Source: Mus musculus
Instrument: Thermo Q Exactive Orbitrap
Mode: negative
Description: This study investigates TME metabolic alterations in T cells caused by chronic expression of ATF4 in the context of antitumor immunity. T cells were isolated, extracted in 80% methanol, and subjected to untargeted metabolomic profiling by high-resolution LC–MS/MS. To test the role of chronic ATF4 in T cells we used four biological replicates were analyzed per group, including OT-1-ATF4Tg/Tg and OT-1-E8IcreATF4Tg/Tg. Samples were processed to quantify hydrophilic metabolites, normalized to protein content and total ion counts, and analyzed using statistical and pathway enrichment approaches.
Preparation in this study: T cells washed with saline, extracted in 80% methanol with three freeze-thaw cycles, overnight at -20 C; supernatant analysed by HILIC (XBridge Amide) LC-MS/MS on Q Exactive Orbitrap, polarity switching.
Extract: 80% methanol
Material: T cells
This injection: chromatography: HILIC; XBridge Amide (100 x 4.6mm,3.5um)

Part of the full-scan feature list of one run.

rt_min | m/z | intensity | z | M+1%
17.13 | 116.076 | 8.6e4 | - | -
17.13 | 130.104 | 6.0e4 | - | -
17.13 | 134.943 | 4.1e4 | - | -
17.13 | 128.040 | 3.6e4 | - | -
17.13 | 116.085 | 2.1e4 | - | -
17.16 | 130.093 | 2.4e5 | - | -
17.16 | 89.034 | 8.4e4 | - | -
17.18 | 89.015 | 9.0e4 | - | -
17.18 | 130.102 | 3.8e4 | - | -
17.18 | 173.004 | 2.8e4 | - | -
17.18 | 118.023 | 2.7e4 | - | -
17.18 | 60.020 | 2.5e4 | - | -
17.21 | 89.113 | 1.7e5 | - | -
17.21 | 89.047 | 1.6e5 | - | -
17.21 | 131.093 | 6.6e4 | - | -
17.21 | 78.035 | 4.4e4 | - | -
17.21 | 130.106 | 3.5e4 | - | -
17.21 | 132.057 | 2.4e4 | - | -
17.21 | 152.047 | 2.3e4 | - | -
17.24 | 127.883 | 2.1e4 | - | -
17.27 | 156.998 | 4.9e4 | - | -
17.27 | 115.942 | 4.0e4 | - | -
17.27 | 118.076 | 3.2e4 | - | -
17.30 | 145.098 | 3.9e5 | 1 | 9
17.30 | 94.981 | 2.0e5 | - | -
17.30 | 89.002 | 1.7e5 | - | -
17.30 | 89.034 | 9.6e4 | - | -
17.30 | 127.997 | 2.4e4 | - | -
17.30 | 119.000 | 2.2e4 | - | -
17.33 | 164.035 | 3.6e4 | - | -
17.33 | 87.045 | 2.4e4 | - | -
17.33 | 176.093 | 2.3e4 | - | -
17.33 | 141.193 | 2.1e4 | - | -
17.33 | 132.030 | 2.0e4 | - | -
17.36 | 89.113 | 3.4e5 | 1 | 4
17.36 | 130.243 | 2.0e5 | - | -
17.36 | 116.203 | 7.3e4 | - | -
17.36 | 88.849 | 3.5e4 | - | -
17.36 | 116.077 | 3.5e4 | - | -
17.36 | 131.076 | 3.2e4 | - | -
17.36 | 131.229 | 2.4e4 | - | -
17.38 | 88.936 | 2.4e5 | - | -
17.38 | 89.034 | 9.9e4 | - | -
17.38 | 116.067 | 8.5e4 | - | -
17.38 | 115.940 | 5.5e4 | - | -
17.38 | 129.051 | 3.9e4 | - | -
17.38 | 100.040 | 2.4e4 | - | -
17.38 | 164.065 | 2.3e4 | - | -
17.38 | 199.097 | 2.2e4 | - | -
17.41 | 185.082 | 5.7e4 | - | -
17.41 | 150.031 | 3.7e4 | - | -
17.41 | 128.030 | 3.1e4 | - | -
17.47 | 88.937 | 1.8e5 | - | -
17.47 | 129.933 | 1.1e5 | - | -
17.47 | 156.998 | 5.0e4 | - | -
17.47 | 154.928 | 2.9e4 | - | -
17.47 | 200.129 | 2.3e4 | - | -
17.50 | 130.051 | 3.3e5 | - | -
17.50 | 89.047 | 1.9e5 | - | -
17.50 | 147.045 | 5.9e4 | - | -
17.50 | 116.105 | 4.1e4 | - | -
17.50 | 119.039 | 3.9e4 | - | -
17.50 | 228.124 | 3.0e4 | - | -
17.50 | 241.181 | 2.5e4 | - | -
17.50 | 108.902 | 2.5e4 | - | -
17.50 | 207.051 | 2.5e4 | - | -
17.56 | 130.082 | 2.6e5 | - | -
17.56 | 119.030 | 4.6e4 | - | -
17.56 | 141.011 | 2.6e4 | - | -
17.59 | 131.084 | 9.1e4 | - | -
17.59 | 89.015 | 7.9e4 | - | -
17.59 | 186.114 | 5.0e4 | - | -
17.61 | 132.092 | 1.2e5 | - | -
17.61 | 156.998 | 4.8e4 | - | -
17.61 | 170.902 | 2.8e4 | - | -
17.61 | 181.091 | 2.6e4 | - | -
17.61 | 69.009 | 2.2e4 | - | -
17.61 | 89.008 | 2.1e4 | - | -
17.64 | 89.034 | 9.6e4 | - | -
17.64 | 127.001 | 4.6e4 | - | -
17.64 | 225.088 | 4.3e4 | - | -
17.64 | 77.016 | 3.7e4 | - | -
17.64 | 143.046 | 3.5e4 | - | -
17.64 | 218.035 | 2.6e4 | - | -
17.64 | 158.970 | 2.6e4 | - | -
17.64 | 208.073 | 2.2e4 | - | -
17.67 | 166.059 | 3.5e4 | - | -
17.67 | 151.023 | 2.5e4 | - | -
17.67 | 203.082 | 2.0e4 | - | -
17.70 | 89.001 | 1.6e5 | - | -
17.70 | 416.022 | 9.4e4 | - | -
17.70 | 171.066 | 5.5e4 | - | -
17.70 | 146.046 | 5.4e4 | - | -
17.70 | 167.046 | 2.7e4 | - | -
17.70 | 123.020 | 2.5e4 | - | -
17.76 | 127.015 | 4.9e4 | - | -
17.76 | 118.014 | 2.1e4 | - | -
17.79 | 116.068 | 8.3e4 | - | -
17.79 | 116.079 | 2.6e4 | - | -
17.79 | 61.020 | 2.1e4 | - | -
